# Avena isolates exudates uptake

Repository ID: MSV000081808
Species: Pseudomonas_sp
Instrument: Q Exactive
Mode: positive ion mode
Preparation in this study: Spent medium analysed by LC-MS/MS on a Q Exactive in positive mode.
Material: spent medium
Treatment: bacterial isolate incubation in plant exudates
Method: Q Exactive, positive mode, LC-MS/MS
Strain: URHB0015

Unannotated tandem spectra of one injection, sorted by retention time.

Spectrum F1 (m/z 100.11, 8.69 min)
{"ions": [[55.0553,35],[56.9659,37],[58.0298,4],[59.0615,81],[59.9569,2],[60.0450,2],[61.9380,2],[71.9530,19],[83.0865,100],[100.1130,34]]}

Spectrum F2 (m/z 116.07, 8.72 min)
{"ions": [[70.0662,100],[71.0695,3],[88.0765,10],[116.0713,33]]}

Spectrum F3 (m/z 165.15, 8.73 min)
{"ions": [[62.9828,7],[88.1068,34],[101.0092,6],[119.0196,35],[120.0201,4],[124.0249,7],[137.0296,9],[142.0355,100],[143.0365,15],[148.1276,29],[160.0461,17],[161.0476,3]]}

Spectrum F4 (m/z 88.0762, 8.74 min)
{"ions": [[70.0662,28],[71.0694,1],[72.0454,3],[72.0818,17],[88.0766,100]]}

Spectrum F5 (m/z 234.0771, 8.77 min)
{"ions": [[88.0222,2],[112.0740,19],[144.9936,92],[234.0779,100]]}

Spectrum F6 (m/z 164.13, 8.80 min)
{"ions": [[62.9828,10],[87.1006,1],[88.1068,26],[101.0092,5],[102.0919,4],[105.0343,1],[119.0196,28],[120.1026,9],[124.0249,7],[137.0301,10],[142.0356,83],[148.1276,26],[160.0462,15],[164.1288,100]]}

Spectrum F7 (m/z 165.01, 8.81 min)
{"ions": [[62.9829,14],[87.1003,2],[88.1068,39],[101.0091,4],[102.0921,3],[119.0196,37],[120.0205,2],[120.1028,6],[124.0248,8],[137.0299,11],[142.0355,100],[143.0369,7],[148.1276,37],[160.0462,19]]}

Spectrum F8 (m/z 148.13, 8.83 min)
{"ions": [[65.0396,14],[82.0637,2],[88.1068,100],[89.1102,4],[102.0923,3],[105.0343,3],[105.9280,2],[111.0445,3],[121.0290,80],[123.9647,3],[148.1275,82]]}

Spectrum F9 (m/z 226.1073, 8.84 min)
{"ions": [[60.0455,100],[72.0453,2],[74.0610,3],[90.0556,11],[107.0494,3],[114.9618,4],[122.1111,3],[195.9412,2],[209.1287,3],[226.1088,22]]}

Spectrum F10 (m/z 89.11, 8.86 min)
{"ions": [[70.0662,37],[71.0695,2],[72.0454,19],[72.0818,100],[73.0852,3]]}

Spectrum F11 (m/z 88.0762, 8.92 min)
{"ions": [[70.0661,28],[72.0454,4],[72.0817,15],[72.9990,1],[88.0765,100]]}

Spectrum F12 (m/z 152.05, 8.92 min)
{"ions": [[58.0662,12],[59.0741,16],[134.0604,3],[135.0555,2],[152.0477,100]]}

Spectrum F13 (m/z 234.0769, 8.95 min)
{"ions": [[88.0226,3],[112.0740,27],[144.9936,93],[234.0777,100]]}

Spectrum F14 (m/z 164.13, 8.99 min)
{"ions": [[88.1067,3],[101.0087,5],[105.0340,2],[119.0196,32],[119.9790,1],[124.0250,6],[137.0301,10],[142.0355,100],[148.1277,1],[160.0461,20],[164.1287,32]]}

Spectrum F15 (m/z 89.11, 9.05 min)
{"ions": [[70.0662,30],[71.0696,4],[72.0454,19],[72.0818,100],[73.0851,3]]}

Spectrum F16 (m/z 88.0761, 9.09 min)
{"ions": [[68.0505,1],[70.0662,29],[72.0454,4],[72.0818,18],[88.0766,100]]}

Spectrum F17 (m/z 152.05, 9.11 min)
{"ions": [[58.0662,17],[59.0741,19],[86.9380,2],[134.0605,4],[152.0479,100]]}

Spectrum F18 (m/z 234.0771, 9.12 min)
{"ions": [[51.9049,1],[56.0290,1],[58.0594,1],[88.0223,1],[112.0741,28],[129.1665,2],[144.9935,97],[234.0778,100]]}

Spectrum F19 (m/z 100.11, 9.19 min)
{"ions": [[55.0554,34],[56.9659,49],[58.0297,4],[58.9617,2],[59.0615,100],[60.0453,5],[66.0070,2],[71.9529,26],[83.0864,86],[96.9344,3],[100.1129,22]]}

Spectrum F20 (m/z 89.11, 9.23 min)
{"ions": [[70.0662,30],[71.0695,3],[72.0454,20],[72.0818,100],[73.0850,1]]}

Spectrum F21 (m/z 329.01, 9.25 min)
{"ions": [[98.9850,100],[104.9932,15],[116.8939,3],[124.0357,3],[166.0728,6],[174.9925,26],[176.9902,13],[212.8763,3],[247.0045,6],[252.9982,10]]}

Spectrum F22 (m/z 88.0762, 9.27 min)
{"ions": [[70.0662,28],[72.0454,4],[72.0818,17],[88.0766,100]]}

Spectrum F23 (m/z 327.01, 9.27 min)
{"ions": [[78.9142,3],[98.9851,100],[136.8293,3],[166.0737,4],[174.9928,65],[251.0005,18],[327.0133,3]]}

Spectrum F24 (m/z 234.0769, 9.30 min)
{"ions": [[88.0225,1],[103.0396,1],[112.0740,23],[140.1715,1],[144.9935,93],[166.0309,1],[179.1060,2],[193.1323,1],[234.0777,100]]}

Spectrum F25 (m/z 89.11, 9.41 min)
{"ions": [[70.0662,34],[71.0696,5],[72.0454,23],[72.0818,100],[73.0852,2]]}

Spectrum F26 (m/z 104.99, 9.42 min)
{"ions": [[51.0806,4],[53.0398,5],[58.0661,4],[60.0819,6],[70.0661,79],[88.0766,100]]}

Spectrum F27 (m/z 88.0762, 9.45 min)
{"ions": [[70.0662,28],[71.0695,1],[72.0454,4],[72.0818,16],[88.0766,100]]}

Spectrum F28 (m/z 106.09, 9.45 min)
{"ions": [[55.9373,1],[69.9954,1],[70.0662,73],[71.0694,2],[88.0766,100],[89.0799,2],[106.0870,86]]}

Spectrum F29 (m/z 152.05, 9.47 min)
{"ions": [[58.0662,13],[59.0741,19],[134.0609,3],[152.0478,100]]}

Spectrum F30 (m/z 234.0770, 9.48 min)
{"ions": [[88.0219,1],[112.0740,23],[144.9935,87],[234.0777,100]]}

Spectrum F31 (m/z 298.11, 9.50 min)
{"ions": [[69.9755,1],[85.0291,2],[130.9391,5],[136.0623,100],[155.0548,1],[167.0546,7],[187.0017,18],[227.0865,2],[239.0866,11],[243.0645,2],[256.9659,2],[274.9763,9],[292.9855,7]]}

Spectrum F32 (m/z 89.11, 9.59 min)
{"ions": [[70.0662,45],[71.0695,3],[72.0454,23],[72.0818,100],[73.0851,2]]}

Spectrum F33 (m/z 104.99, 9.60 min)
{"ions": [[58.0662,2],[60.0455,3],[60.0820,3],[62.9302,2],[70.0662,75],[88.0766,100]]}

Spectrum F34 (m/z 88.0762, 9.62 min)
{"ions": [[70.0662,30],[72.0454,3],[72.0818,13],[72.9990,1],[88.0766,100]]}

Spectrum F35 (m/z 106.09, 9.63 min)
{"ions": [[60.0455,10],[70.0662,77],[71.0695,1],[88.0399,2],[88.0766,100],[89.0798,2],[106.0870,82]]}

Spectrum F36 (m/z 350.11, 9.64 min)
{"ions": [[178.8949,3],[188.0549,78],[235.9317,2],[243.9164,2],[350.1085,100]]}

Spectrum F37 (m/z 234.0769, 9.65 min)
{"ions": [[97.1312,1],[103.0398,4],[112.0740,25],[144.9935,95],[148.9141,1],[163.0043,2],[234.0779,100]]}

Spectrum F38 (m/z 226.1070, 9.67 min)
{"ions": [[56.0146,2],[60.0455,100],[90.0558,15],[100.1127,4],[107.0498,4],[114.9618,4],[153.8323,2],[217.7718,2],[226.1085,23]]}

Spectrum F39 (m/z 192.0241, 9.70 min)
{"ions": [[62.9829,13],[103.0398,24],[147.0302,8],[162.0145,100],[192.0250,75]]}

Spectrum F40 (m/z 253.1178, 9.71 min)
{"ions": [[69.0345,4],[69.0457,4],[81.0708,2],[98.9849,50],[117.0668,4],[235.1090,4],[253.1194,100]]}

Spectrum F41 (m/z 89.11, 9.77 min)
{"ions": [[55.0552,1],[70.0662,39],[71.0695,6],[72.0454,26],[72.0818,100],[73.0851,1]]}

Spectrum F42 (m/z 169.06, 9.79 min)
{"ions": [[124.1129,16],[126.0532,20],[126.9306,13],[152.0711,51],[154.1097,15],[169.0591,100]]}

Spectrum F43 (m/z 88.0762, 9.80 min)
{"ions": [[68.0505,1],[70.0662,29],[71.0695,1],[72.0454,4],[72.0818,13],[72.9992,1],[88.0766,100]]}

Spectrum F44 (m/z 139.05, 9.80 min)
{"ions": [[56.9659,10],[71.9530,6],[74.0974,4],[93.0455,2],[95.0613,3],[98.9762,78],[116.9866,100],[121.0403,42],[122.0443,1],[134.9971,85],[139.0507,23]]}

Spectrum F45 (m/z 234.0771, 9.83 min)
{"ions": [[112.0740,24],[144.9936,86],[163.0042,2],[234.0779,100]]}

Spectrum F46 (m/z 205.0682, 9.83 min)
{"ions": [[57.0711,11],[65.9688,1],[73.9182,1],[88.0226,1],[116.0536,14],[124.0250,2],[142.0354,17],[149.0239,100],[150.0276,3],[160.0461,3],[163.9693,6],[205.0690,44]]}

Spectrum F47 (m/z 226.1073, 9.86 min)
{"ions": [[60.0455,100],[72.9791,2],[82.0089,2],[90.0557,12],[107.0499,4],[114.9622,4],[190.0883,3],[226.1087,22]]}

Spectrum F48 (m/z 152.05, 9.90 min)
{"ions": [[58.0662,13],[59.0740,16],[79.0221,12],[89.0601,1],[134.0609,2],[135.0450,5],[152.0478,100]]}

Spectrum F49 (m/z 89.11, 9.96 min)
{"ions": [[70.0662,47],[71.0695,7],[72.0454,30],[72.0818,100],[73.0484,1],[73.0850,2]]}

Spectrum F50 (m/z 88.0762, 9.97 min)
{"ions": [[68.0505,1],[70.0662,29],[72.0453,3],[72.0818,11],[88.0766,100]]}

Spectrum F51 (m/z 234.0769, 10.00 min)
{"ions": [[103.0397,2],[112.0740,24],[136.1662,1],[144.9935,88],[145.9971,1],[196.1709,1],[234.0777,100]]}

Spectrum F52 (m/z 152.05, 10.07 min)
{"ions": [[58.0662,14],[59.0741,19],[89.0611,2],[134.0612,2],[152.0479,100]]}

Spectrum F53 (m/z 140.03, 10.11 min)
{"ions": [[56.9659,11],[71.9530,5],[74.0973,5],[95.0612,4],[98.9761,83],[116.9865,100],[121.0291,1],[134.9969,88]]}

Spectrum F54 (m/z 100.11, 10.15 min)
{"ions": [[55.0554,32],[56.9659,31],[57.9521,2],[58.0299,3],[59.0615,100],[60.0455,3],[71.9529,21],[72.0454,13],[72.0819,4],[83.0865,74],[100.1130,22]]}

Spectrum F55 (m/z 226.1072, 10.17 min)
{"ions": [[54.8906,2],[60.0455,100],[71.9543,2],[74.0609,3],[90.0560,10],[100.1127,3],[107.0501,5],[114.9621,6],[226.1076,18]]}

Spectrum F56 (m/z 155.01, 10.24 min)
{"ions": [[57.0346,12],[95.0611,1],[98.9850,100],[116.9955,2],[155.0109,20]]}

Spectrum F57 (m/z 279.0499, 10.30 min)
{"ions": [[57.0710,2],[71.0867,1],[83.0500,5],[101.0607,4],[149.0239,49],[160.9672,54],[167.0346,2],[189.0552,5],[207.0656,12],[235.0593,2],[256.0035,6],[261.0404,100],[262.0435,6],[279.0513,13]]}

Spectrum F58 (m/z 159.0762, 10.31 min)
{"ions": [[68.0505,3],[70.0662,17],[72.0453,6],[76.9290,24],[85.0771,4],[88.0403,8],[102.0557,11],[112.0763,8],[113.0716,21],[114.0558,34],[131.0820,100],[132.0858,3],[142.0507,18],[159.0771,19]]}

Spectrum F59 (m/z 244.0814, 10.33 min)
{"ions": [[84.0453,13],[97.0292,32],[130.0505,100],[142.0503,8],[148.0604,2],[152.0713,2],[156.8286,2],[162.0564,2],[180.0660,22],[208.0607,2],[226.0717,72],[227.0717,2],[227.1332,2],[244.0810,19]]}

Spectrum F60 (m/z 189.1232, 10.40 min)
{"ions": [[69.0344,4],[70.0661,20],[90.0182,4],[112.0763,100],[113.0797,5],[126.0922,7],[128.0710,4],[129.1029,22],[130.0615,10],[130.0867,14],[149.0238,16],[162.0555,20],[172.0974,20],[189.1239,69]]}

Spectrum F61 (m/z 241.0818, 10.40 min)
{"ions": [[60.0454,3],[84.0453,100],[85.0656,21],[103.0760,3],[113.0713,3],[124.0346,2],[129.0667,7],[130.0502,39],[167.0823,2],[195.0758,5],[201.0512,2],[223.0700,9],[224.0734,3],[241.0816,38]]}

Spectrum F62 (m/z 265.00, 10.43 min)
{"ions": [[84.8927,1],[102.8910,1],[103.0397,6],[121.0289,1],[175.0394,1],[196.9668,2],[212.8735,1],[214.9772,1],[223.9777,49],[237.9942,2],[241.0332,5],[241.9882,100],[247.0723,13],[256.0039,35]]}

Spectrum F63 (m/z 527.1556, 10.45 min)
{"ions": [[95.0503,3],[277.0874,3],[293.0816,12],[303.0674,3],[307.0977,7],[321.0771,18],[335.0930,11],[339.0874,6],[353.1031,31],[371.1144,18],[477.1183,5],[495.1336,9],[509.1473,10],[527.1566,100]]}

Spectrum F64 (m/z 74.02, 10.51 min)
{"ions": [[73.0851,6],[74.0247,37],[74.0611,10],[74.0974,100]]}

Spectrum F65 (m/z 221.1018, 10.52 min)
{"ions": [[59.0503,28],[87.0450,30],[89.0605,2],[99.0449,3],[103.0398,100],[103.0761,43],[104.0430,1],[104.0793,1],[119.0708,7],[132.0661,1],[147.0654,6],[163.0968,3],[204.0870,2]]}

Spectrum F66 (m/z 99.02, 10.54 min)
{"ions": [[55.0553,19],[56.0505,3],[56.9659,100],[58.9059,2],[58.9544,2],[71.0499,2],[71.9529,71],[72.0453,11],[83.0865,43],[94.1040,3]]}

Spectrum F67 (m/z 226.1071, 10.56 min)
{"ions": [[60.0455,100],[69.0711,2],[72.0458,2],[90.0558,10],[107.0499,5],[114.9624,7],[130.0510,2],[147.0453,3],[152.0695,2],[153.0208,1],[190.0868,5],[208.0616,1],[208.0980,2],[226.1084,25]]}

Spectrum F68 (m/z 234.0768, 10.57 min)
{"ions": [[64.0256,2],[68.9786,2],[86.0610,2],[104.0713,7],[112.0740,23],[144.9935,100],[226.2500,2],[234.0776,89]]}

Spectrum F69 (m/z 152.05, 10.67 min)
{"ions": [[58.0662,12],[59.0741,18],[134.0604,2],[152.0477,100]]}

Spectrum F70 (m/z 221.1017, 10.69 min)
{"ions": [[59.0502,27],[87.0449,26],[89.0605,2],[99.0448,3],[103.0397,100],[103.0760,41],[104.0430,2],[119.0708,7],[147.0656,4],[163.0968,3]]}

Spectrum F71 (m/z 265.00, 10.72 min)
{"ions": [[160.9938,4],[161.9235,4],[162.9838,3],[210.0735,4],[212.8401,4],[223.9772,46],[241.9880,91],[256.0043,21],[265.0039,100]]}

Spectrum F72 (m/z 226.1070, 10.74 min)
{"ions": [[60.0455,100],[78.0852,2],[90.0559,13],[107.0499,4],[114.9622,8],[121.0405,3],[147.0448,3],[189.9548,2],[208.0966,2],[226.1077,23]]}

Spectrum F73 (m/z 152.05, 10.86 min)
{"ions": [[58.0663,14],[59.0741,20],[65.8981,1],[75.0866,1],[134.0607,3],[152.0479,100]]}

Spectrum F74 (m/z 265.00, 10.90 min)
{"ions": [[84.0205,4],[117.8750,4],[145.8393,3],[223.9770,38],[229.8907,5],[241.9886,100],[256.0048,27]]}

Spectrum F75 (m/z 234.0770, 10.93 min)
{"ions": [[50.9568,1],[88.0400,4],[91.0550,3],[93.0582,2],[112.0739,24],[144.9935,88],[174.0770,18],[175.0798,3],[177.0259,2],[179.1095,2],[234.0777,100]]}

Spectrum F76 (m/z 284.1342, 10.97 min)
{"ions": [[72.0454,14],[87.0450,8],[103.0397,54],[103.0761,22],[114.0559,5],[114.9621,16],[118.0505,100],[119.0710,18],[147.0655,8],[148.0611,14],[171.0231,10],[221.1025,75],[222.1060,4],[267.1089,25]]}

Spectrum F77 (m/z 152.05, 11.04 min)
{"ions": [[56.9075,1],[58.0662,13],[59.0741,17],[89.0906,3],[106.1171,2],[134.0606,2],[152.0477,100]]}

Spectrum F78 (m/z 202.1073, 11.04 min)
{"ions": [[60.0399,2],[142.0867,100],[143.0896,4],[156.1311,2],[157.0503,3],[184.0974,3],[202.1080,95]]}

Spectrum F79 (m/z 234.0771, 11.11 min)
{"ions": [[91.0553,2],[112.0742,24],[144.9935,100],[163.0042,2],[174.0763,21],[175.0804,3],[179.1075,3],[234.0777,98]]}

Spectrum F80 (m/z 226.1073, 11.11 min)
{"ions": [[50.0021,2],[60.0455,100],[61.0621,2],[69.9473,3],[90.0559,7],[102.8951,3],[107.0498,4],[114.9618,11],[190.0874,3],[199.2417,3],[206.7644,3],[226.1099,25]]}

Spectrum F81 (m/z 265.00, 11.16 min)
{"ions": [[216.7903,4],[223.9776,45],[224.8649,4],[237.0842,4],[241.9883,100],[256.0031,30]]}

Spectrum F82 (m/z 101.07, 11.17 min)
{"ions": [[55.0554,16],[56.0503,2],[58.0662,2],[59.0615,100],[60.0455,8],[64.9791,1],[69.0344,2],[72.0818,3],[74.0610,4],[74.0975,7],[83.0865,28],[84.0897,3],[85.9061,1],[101.0718,7]]}

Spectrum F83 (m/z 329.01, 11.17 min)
{"ions": [[98.9850,100],[104.9930,3],[156.0276,12],[174.9928,34],[176.9898,7],[179.0668,3],[212.8736,3],[239.2567,3],[247.0029,5],[250.9999,3],[252.9981,14],[262.7454,4]]}

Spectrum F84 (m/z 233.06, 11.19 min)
{"ions": [[69.0352,2],[73.8959,2],[112.0740,19],[144.9935,74],[174.0767,62],[174.1284,2],[184.0305,2],[220.7563,2],[233.0639,100]]}

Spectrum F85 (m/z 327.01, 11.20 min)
{"ions": [[61.9808,2],[98.9849,100],[104.9072,3],[118.0820,2],[174.9927,54],[192.1482,3],[250.9989,21]]}

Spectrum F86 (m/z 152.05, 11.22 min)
{"ions": [[58.0662,13],[59.0741,17],[64.9286,1],[100.0579,1],[134.0609,2],[152.0477,100]]}

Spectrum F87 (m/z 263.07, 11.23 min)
{"ions": [[104.9930,100]]}

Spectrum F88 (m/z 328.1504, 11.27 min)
{"ions": [[98.9850,27],[103.0401,1],[114.0558,9],[174.9934,9],[176.9890,1],[183.1136,2],[185.0932,4],[210.1249,4],[227.1032,58],[228.1076,5],[250.9982,1],[282.1436,1],[286.1404,2],[328.1513,100]]}

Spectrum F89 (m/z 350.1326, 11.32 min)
{"ions": [[57.9570,1],[116.9169,2],[121.9501,2],[165.0641,3],[234.1226,18],[249.0846,11],[278.1119,45],[279.1153,3],[322.1384,15],[350.1335,100]]}

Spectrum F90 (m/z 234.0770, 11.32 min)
{"ions": [[57.0710,1],[58.0363,1],[96.0499,1],[112.0739,23],[120.0815,1],[144.9935,86],[174.0770,6],[175.0807,1],[234.0780,100]]}

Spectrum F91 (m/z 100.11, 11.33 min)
{"ions": [[55.0554,31],[56.9659,16],[59.0615,100],[60.0454,5],[71.9528,10],[72.0820,3],[83.0864,79],[100.1129,23]]}
